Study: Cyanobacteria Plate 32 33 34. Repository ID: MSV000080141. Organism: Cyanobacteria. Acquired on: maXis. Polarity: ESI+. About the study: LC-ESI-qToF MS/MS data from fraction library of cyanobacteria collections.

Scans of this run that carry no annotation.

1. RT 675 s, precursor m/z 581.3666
# m/z,I
581.366,1.000
579.429,0.064
579.349,0.098
542.435,0.043
541.434,0.262
401.281,0.077
282.313,0.093
261.126,0.050
124.087,0.064
111.045,0.061

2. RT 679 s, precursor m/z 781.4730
# m/z,I
781.475,1.000
779.585,0.066
778.482,0.045
655.338,0.045
563.363,0.045
509.316,0.054
495.291,0.045
165.116,0.051

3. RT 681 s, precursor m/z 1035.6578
# m/z,I
1035.659,1.000
1033.656,0.035
1031.724,0.047
1030.725,0.024
416.240,0.023
201.112,0.024
129.057,0.024

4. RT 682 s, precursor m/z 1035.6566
# m/z,I
1035.658,1.000
1032.750,0.025
341.266,0.050
327.260,0.022
201.112,0.018
183.099,0.024
129.056,0.032

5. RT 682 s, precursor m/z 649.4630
# m/z,I
649.464,1.000
647.455,0.027
523.323,0.029
363.237,0.026
254.094,0.049
218.133,0.038
172.099,0.036

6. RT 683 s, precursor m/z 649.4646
# m/z,I
649.465,1.000
647.484,0.033
581.373,0.028
523.342,0.033
509.311,0.023
254.102,0.032
172.096,0.044

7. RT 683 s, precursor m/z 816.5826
# m/z,I
816.583,0.280
800.572,0.225
543.286,0.225
542.380,0.277
541.375,0.739
487.320,0.234
421.326,0.316
342.269,0.337
341.270,0.407
327.252,0.754
255.197,0.389
215.125,0.204
201.114,0.271
183.101,0.660
129.053,1.000
111.044,0.575

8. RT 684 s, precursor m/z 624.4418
# m/z,I
624.447,0.029
622.437,0.735
622.027,0.025
621.433,1.000
621.348,0.021
496.297,0.039
495.296,0.041

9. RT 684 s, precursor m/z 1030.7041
# m/z,I
1030.706,0.740
541.372,0.497
415.229,0.595
341.268,1.000
327.253,0.699
201.108,0.717
183.103,0.405
129.054,0.723
111.046,0.619

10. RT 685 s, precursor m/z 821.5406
# m/z,I
821.539,1.000
696.400,0.013
695.395,0.027
621.431,0.010
549.334,0.015
509.306,0.011
495.298,0.023
421.329,0.019
129.057,0.015

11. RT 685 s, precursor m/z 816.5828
# m/z,I
816.586,0.709
673.418,0.270
542.376,0.255
541.380,0.376
421.336,0.280
415.237,0.309
342.271,0.298
341.268,1.000
327.246,0.652
255.193,0.468
201.113,0.514
183.104,0.351
129.056,0.766
111.047,0.546

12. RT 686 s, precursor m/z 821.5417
# m/z,I
821.542,1.000
819.529,0.019
696.408,0.011
695.396,0.013
550.342,0.013
549.340,0.029
496.303,0.009
495.293,0.016
421.326,0.013
328.262,0.018

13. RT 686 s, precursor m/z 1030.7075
# m/z,I
1030.707,0.425
541.383,0.268
415.246,0.415
401.209,0.609
341.267,1.000
328.254,0.365
327.258,0.304
255.202,0.344
201.113,0.900
197.118,0.258
183.100,0.344
129.053,0.281
111.042,0.234

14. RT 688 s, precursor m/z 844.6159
# m/z,I
844.617,0.658
509.310,0.480
341.267,1.000
255.205,0.428
129.057,0.619

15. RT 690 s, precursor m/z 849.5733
# m/z,I
849.573,1.000
847.569,0.013
781.464,0.007
723.418,0.018
579.369,0.009
578.376,0.010
577.371,0.008
511.317,0.010
510.316,0.008
509.313,0.019
341.272,0.008
129.055,0.008

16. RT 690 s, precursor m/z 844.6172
# m/z,I
844.613,0.924
828.573,0.287
723.431,0.201
577.363,0.283
557.285,0.244
555.390,0.195
342.278,0.244
341.269,1.000
215.130,0.192
179.105,0.195
151.112,0.195

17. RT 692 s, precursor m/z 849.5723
# m/z,I
849.573,1.000
847.558,0.009
846.617,0.009
724.437,0.010
723.431,0.011
577.377,0.013
510.308,0.009
509.311,0.016
381.267,0.005
342.278,0.006
341.273,0.007

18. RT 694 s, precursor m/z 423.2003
# m/z,I
423.199,1.000
421.329,0.832
421.241,0.030
385.284,0.024
254.103,0.024
158.997,0.025

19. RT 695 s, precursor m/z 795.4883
# m/z,I
795.489,1.000
793.476,0.069

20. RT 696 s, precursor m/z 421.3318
# m/z,I
421.331,1.000
421.245,0.036

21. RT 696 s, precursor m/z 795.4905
# m/z,I
795.489,1.000
327.248,0.060

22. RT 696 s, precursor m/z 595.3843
# m/z,I
595.385,1.000
593.369,0.063
555.454,0.097
367.258,0.063
226.953,0.053
149.069,0.050

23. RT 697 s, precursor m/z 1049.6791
# m/z,I
1049.679,1.000
226.948,0.074

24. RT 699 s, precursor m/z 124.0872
# m/z,I
124.087,1.000
122.070,0.052

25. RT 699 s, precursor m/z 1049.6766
# m/z,I
1049.676,1.000
343.275,0.053
273.188,0.046

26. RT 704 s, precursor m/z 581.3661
# m/z,I
581.364,1.000
579.346,0.034
542.438,0.031
541.436,0.319
455.229,0.074
282.313,0.043
261.125,0.040
254.286,0.041
240.268,0.025
124.086,0.096

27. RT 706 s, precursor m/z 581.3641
# m/z,I
581.363,1.000
579.348,0.047
542.436,0.056
541.434,0.188
511.553,0.030
492.549,0.053
455.225,0.041
309.161,0.035
282.319,0.041
254.281,0.053
226.945,0.029
124.086,0.054
120.963,0.044

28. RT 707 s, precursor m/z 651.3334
# m/z,I
651.331,1.000
649.719,0.058
649.461,0.948
582.370,0.045
581.372,0.046
421.324,0.071
254.105,0.081
172.095,0.067

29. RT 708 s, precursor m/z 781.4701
# m/z,I
781.469,1.000
779.456,0.041
777.484,0.048
710.423,0.041
695.410,0.048
509.275,0.052
381.266,0.046

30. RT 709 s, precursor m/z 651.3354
# m/z,I
651.333,1.000
649.540,0.100
649.463,0.863
581.359,0.100
421.335,0.074
172.097,0.080

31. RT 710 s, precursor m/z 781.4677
# m/z,I
781.467,1.000
655.327,0.032
581.380,0.029
381.263,0.038
226.949,0.046

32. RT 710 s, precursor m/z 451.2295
# m/z,I
451.228,1.000
449.361,0.161
449.216,0.050
413.184,0.173
273.029,0.077
175.012,0.075

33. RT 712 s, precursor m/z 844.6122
# m/z,I
844.614,0.540
577.375,0.251
342.272,0.536
341.268,1.000

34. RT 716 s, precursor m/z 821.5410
# m/z,I
821.540,1.000
696.412,0.024
495.290,0.013
367.233,0.013

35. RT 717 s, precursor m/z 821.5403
# m/z,I
821.540,1.000
696.416,0.031
695.392,0.034
549.342,0.019
496.297,0.016
495.296,0.014
421.322,0.019
129.054,0.020

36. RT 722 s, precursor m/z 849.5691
# m/z,I
849.570,1.000
725.447,0.013
723.427,0.024
577.378,0.040
509.312,0.016
341.271,0.014
328.237,0.012

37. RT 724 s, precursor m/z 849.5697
# m/z,I
849.571,1.000
724.435,0.017
723.434,0.026
577.366,0.020
509.307,0.021

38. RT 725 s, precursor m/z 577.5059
# m/z,I
575.432,0.697
560.390,0.366
455.228,0.371
282.311,0.588
129.055,0.394
124.086,1.000
123.096,0.428

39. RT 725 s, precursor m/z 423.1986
# m/z,I
423.198,1.000
421.328,0.501
385.285,0.023

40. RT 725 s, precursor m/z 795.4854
# m/z,I
795.485,1.000
793.547,0.033
669.338,0.036

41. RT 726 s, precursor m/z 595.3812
# m/z,I
595.382,1.000
593.355,0.050
555.446,0.092
509.317,0.047
469.240,0.062
415.296,0.076
226.950,0.061
201.113,0.050

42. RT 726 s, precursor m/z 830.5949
# m/z,I
830.601,1.000
709.405,0.274
341.270,0.643
166.098,0.502
129.052,0.376
111.044,0.443

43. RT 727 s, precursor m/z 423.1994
# m/z,I
423.199,1.000
421.329,0.364
421.217,0.028
385.283,0.017
172.101,0.020

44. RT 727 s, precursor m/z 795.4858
# m/z,I
795.487,1.000
669.343,0.045
123.620,0.049

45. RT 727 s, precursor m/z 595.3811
# m/z,I
595.380,1.000
593.367,0.044
555.441,0.069
469.236,0.083

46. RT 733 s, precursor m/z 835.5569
# m/z,I
835.556,1.000
833.534,0.010
831.605,0.018
710.430,0.010
709.417,0.021
563.363,0.010
509.307,0.019
226.949,0.012
218.915,0.008
129.057,0.015

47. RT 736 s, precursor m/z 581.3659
# m/z,I
581.364,1.000
579.350,0.056
542.443,0.112
541.432,0.141
510.304,0.032
509.297,0.038
492.543,0.072
455.220,0.064
282.324,0.037
255.124,0.048
254.283,0.057
216.921,0.032
175.016,0.036
130.158,0.031
124.082,0.046
111.044,0.034

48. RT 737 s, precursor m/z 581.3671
# m/z,I
581.367,1.000
579.356,0.033
542.443,0.126
541.512,0.028
541.437,0.167
492.548,0.077
455.224,0.070
401.279,0.025
394.437,0.037
282.317,0.045
254.286,0.036
241.101,0.038
186.114,0.041
124.089,0.077

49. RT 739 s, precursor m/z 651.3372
# m/z,I
651.340,1.000
649.468,0.399
582.376,0.056
581.361,0.053
437.224,0.038
254.099,0.081
226.953,0.063
172.094,0.079

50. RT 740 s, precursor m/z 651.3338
# m/z,I
651.334,1.000
649.461,0.273
581.371,0.111
421.327,0.096
254.099,0.081
172.099,0.095

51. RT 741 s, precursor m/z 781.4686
# m/z,I
781.470,1.000
779.540,0.046
778.480,0.035
510.261,0.033
456.229,0.063

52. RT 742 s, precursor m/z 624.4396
# m/z,I
624.446,0.039
622.434,0.810
622.026,0.030
621.431,1.000
620.733,0.021
497.298,0.024
496.305,0.021
495.292,0.049
369.152,0.026

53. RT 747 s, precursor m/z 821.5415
# m/z,I
821.541,1.000
696.405,0.021
695.402,0.036
549.334,0.020
495.297,0.034
421.329,0.021

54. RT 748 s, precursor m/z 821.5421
# m/z,I
821.540,1.000
550.351,0.015
549.341,0.024
496.315,0.021
495.306,0.023
447.911,0.016
